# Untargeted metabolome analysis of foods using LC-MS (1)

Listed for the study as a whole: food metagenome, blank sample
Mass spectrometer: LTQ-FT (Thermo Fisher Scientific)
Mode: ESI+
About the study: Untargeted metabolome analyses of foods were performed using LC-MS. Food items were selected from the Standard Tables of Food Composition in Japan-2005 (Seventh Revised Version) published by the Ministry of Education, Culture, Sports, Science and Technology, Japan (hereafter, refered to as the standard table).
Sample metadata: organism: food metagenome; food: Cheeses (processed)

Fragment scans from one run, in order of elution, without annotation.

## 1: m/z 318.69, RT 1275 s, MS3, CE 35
147.011 (60), 201.137 (43), 218.081 (227)
254.142 (63), 282.019 (77), 296.026 (246)
309.968 (999)

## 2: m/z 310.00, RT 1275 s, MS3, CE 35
128.904 (101), 130.037 (514), 182.598 (131)
199.988 (629), 201.014 (630), 244.128 (49)
254.411 (303), 281.929 (999), 287.227 (415)
296.045 (978), 298.019 (86)

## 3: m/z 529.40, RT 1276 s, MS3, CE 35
241.182 (711), 242.309 (52), 251.047 (37)
252.189 (95), 269.187 (897), 270.127 (154)
354.314 (122), 381.417 (62), 382.294 (999)
383.322 (137), 400.300 (444), 401.270 (38)
483.388 (49), 493.622 (33), 511.387 (373)
512.393 (102)

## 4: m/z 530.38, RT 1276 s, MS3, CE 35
241.255 (539), 242.084 (398), 251.209 (83)
252.109 (66), 269.228 (993), 270.151 (574)
271.187 (62), 354.235 (32), 355.258 (95)
382.249 (347), 383.421 (999), 384.513 (66)
400.411 (82), 401.331 (258), 512.435 (349)
513.512 (46)

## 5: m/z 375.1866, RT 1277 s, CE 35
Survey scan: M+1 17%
211.172 (110), 228.052 (999), 262.152 (95)
340.159 (207), 357.318 (282), 358.260 (589)

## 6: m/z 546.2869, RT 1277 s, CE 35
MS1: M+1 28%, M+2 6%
227.165 (30), 241.167 (86), 269.225 (148)
286.174 (117), 371.325 (116), 372.377 (41)
381.362 (61), 382.328 (129), 383.375 (32)
399.292 (289), 400.283 (99), 417.343 (224)
418.452 (52), 511.340 (43), 528.397 (191)
529.397 (999), 530.392 (312)

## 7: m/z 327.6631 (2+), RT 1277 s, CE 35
309.971 (95), 318.679 (999), 419.281 (42)

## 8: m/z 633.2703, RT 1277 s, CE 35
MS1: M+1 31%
243.062 (166), 260.207 (103), 356.105 (97)
374.146 (193), 423.184 (156), 441.146 (127)
451.154 (186), 459.328 (136), 469.173 (928)
487.102 (999), 597.335 (100), 598.173 (39)
615.279 (678), 616.386 (53)

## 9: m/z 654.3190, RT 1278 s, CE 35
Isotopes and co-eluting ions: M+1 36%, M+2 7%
355.319 (40), 419.297 (47), 437.383 (50)
490.333 (115), 508.459 (170), 525.380 (53)
636.401 (999)

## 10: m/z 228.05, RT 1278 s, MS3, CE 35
85.991 (999), 183.028 (32), 200.096 (199)
211.014 (513)

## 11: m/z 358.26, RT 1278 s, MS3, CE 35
229.025 (140), 245.112 (62), 312.225 (94)
330.164 (36), 340.118 (999), 341.227 (43)

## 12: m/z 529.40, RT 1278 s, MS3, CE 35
208.221 (33), 226.059 (45), 241.116 (774)
242.202 (59), 252.219 (40), 269.136 (883)
270.194 (69), 354.275 (89), 372.226 (56)
382.219 (999), 383.303 (113), 399.236 (37)
400.286 (559), 401.410 (57), 483.549 (31)
511.358 (373), 512.496 (65)

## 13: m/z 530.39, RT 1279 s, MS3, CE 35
241.222 (483), 242.172 (419), 252.091 (33)
253.292 (109), 269.186 (691), 270.163 (613)
354.091 (158), 355.378 (79), 382.204 (239)
383.371 (999), 400.616 (197), 401.388 (344)
484.340 (81), 512.384 (583), 513.455 (83)

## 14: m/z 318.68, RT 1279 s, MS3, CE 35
147.015 (50), 218.112 (207), 254.028 (55)
281.986 (65), 296.032 (224), 309.984 (999)

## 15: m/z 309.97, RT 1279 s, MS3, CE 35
101.938 (30), 128.903 (103), 129.949 (109)
138.008 (63), 169.011 (228), 173.096 (60)
200.092 (457), 201.140 (429), 209.331 (132)
225.801 (139), 254.129 (677), 264.413 (95)
277.141 (118), 281.835 (999), 287.222 (58)
292.451 (42), 295.604 (500), 296.293 (861)
301.159 (81)

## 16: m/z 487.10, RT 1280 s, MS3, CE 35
243.092 (173), 245.152 (39), 356.122 (213)
358.283 (59), 374.176 (91), 423.130 (201)
441.044 (90), 451.140 (541), 459.166 (81)
469.228 (999)

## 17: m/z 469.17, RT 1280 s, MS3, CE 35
243.238 (472), 356.220 (168), 423.139 (797)
441.089 (441), 451.191 (999)

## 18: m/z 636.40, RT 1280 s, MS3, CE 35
355.295 (76), 391.255 (144), 419.234 (675)
462.280 (223), 490.321 (999), 507.342 (41)
508.427 (44), 618.396 (262), 619.465 (135)

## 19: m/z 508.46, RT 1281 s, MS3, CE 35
251.218 (76), 289.994 (158), 308.170 (62)
320.360 (79), 338.204 (177), 371.043 (113)
379.265 (326), 387.726 (148), 391.294 (85)
419.214 (525), 433.349 (126), 462.229 (433)
464.621 (46), 479.059 (39), 480.425 (880)
490.342 (999), 491.306 (161)

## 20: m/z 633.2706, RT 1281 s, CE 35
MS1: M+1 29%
243.077 (99), 245.088 (31), 260.249 (89)
353.242 (30), 356.065 (133), 374.121 (204)
389.142 (31), 423.221 (168), 441.169 (151)
451.156 (239), 459.240 (82), 469.125 (999)
487.216 (984), 597.149 (139), 615.247 (660)
616.215 (41)

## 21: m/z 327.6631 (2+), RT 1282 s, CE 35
309.940 (70), 318.672 (999), 419.327 (42)

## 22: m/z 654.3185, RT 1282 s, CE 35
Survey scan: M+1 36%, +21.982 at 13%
355.261 (39), 419.256 (67), 437.303 (41)
490.340 (117), 508.395 (155), 525.378 (80)
618.355 (49), 636.397 (999)

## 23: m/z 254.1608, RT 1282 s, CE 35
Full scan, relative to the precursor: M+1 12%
194.147 (757), 195.105 (999), 212.213 (74)
220.117 (42), 237.126 (507)

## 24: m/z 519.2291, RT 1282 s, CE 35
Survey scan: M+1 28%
197.036 (36), 225.005 (252), 241.007 (175)
243.171 (31), 259.082 (707), 277.073 (619)
326.146 (80), 354.151 (999), 372.206 (432)
455.060 (55), 483.266 (226), 501.203 (481)

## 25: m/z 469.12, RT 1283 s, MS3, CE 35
225.235 (49), 243.158 (384), 338.031 (40)
356.106 (191), 423.197 (745), 433.530 (47)
441.060 (271), 451.133 (999)

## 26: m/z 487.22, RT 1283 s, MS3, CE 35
209.254 (34), 243.134 (256), 245.161 (39)
355.149 (36), 356.301 (195), 358.078 (74)
374.104 (142), 423.252 (226), 441.349 (71)
451.083 (481), 459.287 (65), 469.058 (999)

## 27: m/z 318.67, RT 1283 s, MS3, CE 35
147.033 (47), 201.000 (34), 218.050 (216)
254.037 (61), 282.031 (56), 296.060 (275)
309.970 (999)

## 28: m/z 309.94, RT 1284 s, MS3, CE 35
120.101 (38), 128.951 (32), 130.295 (110)
169.046 (50), 200.416 (222), 201.116 (647)
226.066 (135), 254.060 (638), 274.352 (171)
282.185 (528), 287.248 (126), 291.323 (38)
292.218 (59), 296.116 (999), 296.915 (71)
301.207 (128), 302.634 (65)

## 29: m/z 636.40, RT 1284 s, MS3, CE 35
355.388 (70), 391.287 (178), 419.246 (698)
462.313 (242), 490.293 (999), 601.515 (41)
618.500 (277), 619.540 (138)

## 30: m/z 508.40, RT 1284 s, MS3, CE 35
251.588 (37), 290.302 (50), 302.161 (84)
317.519 (31), 332.172 (55), 337.912 (54)
371.070 (61), 379.415 (149), 388.330 (38)
395.154 (48), 419.273 (135), 433.247 (38)
463.254 (65), 465.420 (34), 473.338 (51)
480.491 (999), 490.286 (670), 491.299 (52)

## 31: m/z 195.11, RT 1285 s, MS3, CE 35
97.831 (86), 125.034 (119), 167.112 (999)

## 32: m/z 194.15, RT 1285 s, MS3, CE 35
97.030 (71), 124.980 (50), 166.063 (999)
167.113 (33), 176.379 (33)

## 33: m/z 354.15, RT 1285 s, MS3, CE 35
197.117 (212), 207.170 (77), 223.389 (35)
225.045 (999), 326.121 (285), 336.360 (76)

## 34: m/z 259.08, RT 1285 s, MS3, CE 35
213.032 (89), 241.111 (999)

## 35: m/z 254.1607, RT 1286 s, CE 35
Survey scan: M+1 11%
194.095 (643), 195.072 (999), 212.160 (49)
220.083 (52), 237.104 (479)

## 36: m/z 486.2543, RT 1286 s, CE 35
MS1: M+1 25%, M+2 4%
211.143 (77), 226.156 (54), 241.080 (140)
258.144 (796), 259.178 (520), 276.163 (413)
321.210 (41), 339.268 (113), 373.165 (999)
399.018 (456), 468.365 (138), 476.827 (60)

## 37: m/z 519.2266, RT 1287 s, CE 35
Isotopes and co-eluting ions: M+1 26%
148.022 (49), 196.948 (44), 225.022 (363)
241.167 (174), 243.120 (52), 259.151 (846)
277.150 (571), 326.004 (79), 354.082 (999)
372.255 (467), 465.197 (68), 483.325 (272)
501.168 (749)

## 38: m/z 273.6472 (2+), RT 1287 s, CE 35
130.026 (59), 148.020 (201), 261.220 (83)
264.659 (646), 286.161 (167), 399.309 (999)
400.343 (167)

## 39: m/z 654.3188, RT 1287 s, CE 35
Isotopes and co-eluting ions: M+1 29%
355.281 (42), 419.260 (46), 437.284 (36)
490.283 (110), 508.404 (169), 525.403 (53)
618.366 (40), 636.398 (999), 637.359 (31)

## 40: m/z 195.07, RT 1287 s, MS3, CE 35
98.017 (70), 124.955 (145), 167.143 (999)

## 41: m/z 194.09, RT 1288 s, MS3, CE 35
69.925 (32), 96.934 (67), 125.079 (35)
166.147 (999), 177.118 (38)

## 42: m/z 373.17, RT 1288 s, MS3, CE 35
198.033 (40), 226.119 (999), 258.144 (35)
259.019 (60), 276.113 (68), 286.259 (49)
355.183 (69), 356.255 (547)

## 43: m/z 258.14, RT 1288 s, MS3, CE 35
83.012 (127), 129.033 (485), 212.130 (995)
240.152 (999), 252.911 (35)

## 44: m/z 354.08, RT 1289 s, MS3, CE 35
197.178 (280), 207.108 (106), 222.968 (60)
224.964 (999), 269.241 (40), 326.134 (439)

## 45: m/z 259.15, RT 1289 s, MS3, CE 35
212.871 (78), 222.952 (48), 241.122 (999)

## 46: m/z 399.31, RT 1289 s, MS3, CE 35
286.225 (260), 371.275 (999), 381.347 (134)
382.324 (40)

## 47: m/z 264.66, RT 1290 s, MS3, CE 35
130.029 (999), 147.966 (115), 200.287 (34)
243.178 (158), 250.640 (213), 255.694 (246)

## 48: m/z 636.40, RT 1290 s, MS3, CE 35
337.240 (32), 355.153 (59), 391.344 (105)
419.283 (561), 462.406 (184), 472.424 (34)
490.307 (999), 618.428 (270), 619.446 (59)

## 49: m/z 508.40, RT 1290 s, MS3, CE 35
209.493 (156), 308.273 (377), 320.393 (285)
343.313 (125), 371.137 (81), 379.416 (116)
405.508 (76), 419.232 (284), 437.308 (149)
446.338 (141), 463.517 (87), 472.350 (90)
479.358 (62), 480.520 (859), 490.301 (999)

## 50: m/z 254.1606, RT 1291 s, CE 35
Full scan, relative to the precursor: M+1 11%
194.088 (672), 195.056 (999), 212.152 (47)
220.097 (51), 237.162 (536)

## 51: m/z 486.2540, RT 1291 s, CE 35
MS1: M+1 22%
211.049 (71), 226.076 (53), 241.097 (162)
258.154 (837), 259.115 (452), 276.176 (308)
321.368 (71), 339.194 (120), 373.214 (999)
398.961 (341), 468.275 (142), 469.289 (37)

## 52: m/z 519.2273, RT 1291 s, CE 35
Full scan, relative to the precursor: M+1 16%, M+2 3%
148.016 (60), 197.002 (66), 225.017 (245)
241.129 (168), 259.132 (786), 277.117 (816)
326.119 (68), 354.174 (999), 372.270 (573)
387.185 (31), 465.190 (55), 483.350 (220)
501.196 (708)

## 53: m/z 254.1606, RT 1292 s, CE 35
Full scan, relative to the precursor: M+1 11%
194.139 (494), 195.094 (999), 196.106 (354)
212.119 (42), 220.108 (31), 237.135 (383)
238.151 (197)

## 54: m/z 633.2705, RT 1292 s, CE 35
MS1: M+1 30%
260.003 (287), 261.224 (91), 278.239 (170)
356.237 (146), 357.277 (238), 374.179 (178)
375.136 (122), 406.289 (164), 442.260 (142)
451.342 (123), 452.136 (339), 460.322 (93)
467.351 (97), 469.218 (437), 470.265 (987)
485.295 (625), 487.407 (957), 488.210 (999)
519.447 (383), 598.331 (189), 615.542 (273)
616.304 (717)

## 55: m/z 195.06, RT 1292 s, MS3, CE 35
97.874 (97), 125.070 (126), 167.032 (999)

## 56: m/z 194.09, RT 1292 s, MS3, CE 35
69.927 (32), 97.032 (64), 125.072 (47)
149.118 (33), 166.073 (999), 177.128 (49)

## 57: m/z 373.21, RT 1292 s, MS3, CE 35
99.489 (30), 226.029 (999), 276.258 (31)
356.163 (524)

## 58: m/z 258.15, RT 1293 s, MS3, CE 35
83.005 (148), 111.079 (32), 128.983 (275)
148.147 (114), 211.985 (631), 240.213 (999)

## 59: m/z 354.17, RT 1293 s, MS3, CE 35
197.164 (143), 207.169 (38), 225.002 (999)
325.919 (374)

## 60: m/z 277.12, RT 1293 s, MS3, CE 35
259.051 (999)

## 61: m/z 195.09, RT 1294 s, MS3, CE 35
98.030 (83), 125.005 (99), 166.019 (32)
167.087 (999)

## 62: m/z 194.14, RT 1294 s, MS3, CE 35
96.958 (77), 124.989 (37), 166.046 (999)
176.155 (31), 177.154 (56)

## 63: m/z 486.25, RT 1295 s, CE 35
183.056 (30), 211.043 (115), 226.165 (57)
241.185 (133), 258.146 (824), 259.084 (505)
276.183 (361), 339.225 (90), 373.295 (999)
398.907 (222), 468.383 (162), 469.382 (57)
